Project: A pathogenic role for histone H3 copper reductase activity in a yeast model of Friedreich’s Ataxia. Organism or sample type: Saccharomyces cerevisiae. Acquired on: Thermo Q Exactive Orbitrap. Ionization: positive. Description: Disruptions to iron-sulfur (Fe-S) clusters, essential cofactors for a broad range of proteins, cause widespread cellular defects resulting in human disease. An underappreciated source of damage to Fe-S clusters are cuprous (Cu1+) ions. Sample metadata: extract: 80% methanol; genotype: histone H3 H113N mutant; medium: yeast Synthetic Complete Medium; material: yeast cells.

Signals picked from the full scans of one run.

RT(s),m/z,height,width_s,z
774,370.234,2.1e4,189,-
774,476.200,1.9e4,52,-
774,184.097,1.5e4,36,-
777,212.014,1.3e5,31,-
777,212.082,8.0e4,139,-
777,212.115,5.3e4,28,-
777,212.072,4.7e4,22,-
777,154.086,4.3e4,201,-
777,100.040,3.0e4,201,-
777,215.103,2.7e4,189,-
777,196.081,2.7e4,132,-
777,153.102,2.3e4,195,-
777,143.101,2.2e4,192,-
777,189.062,2.0e4,160,-
777,111.044,2.0e4,45,-
777,348.311,1.9e4,176,-
777,402.351,1.9e4,39,-
777,147.100,1.6e4,22,-
777,229.118,1.5e4,19,-
780,144.048,5.3e5,56,1
780,133.097,3.0e5,129,-
780,340.063,3.5e4,124,-
780,267.059,2.8e4,59,-
780,415.211,2.7e4,189,-
780,228.196,2.0e4,166,-
780,384.221,2.0e4,177,-
780,197.129,2.0e4,177,-
780,226.086,1.9e4,83,-
780,126.066,1.7e4,180,-
783,175.143,3.4e5,23,-
783,147.132,7.8e4,33,-
783,136.022,6.2e4,204,-
783,148.043,3.9e4,111,-
783,188.129,3.4e4,195,-
783,213.124,3.3e4,192,-
783,147.096,3.2e4,53,-
783,138.055,2.8e4,192,-
783,227.139,2.5e4,189,-
783,147.124,2.0e4,30,-
783,217.107,1.8e4,183,-
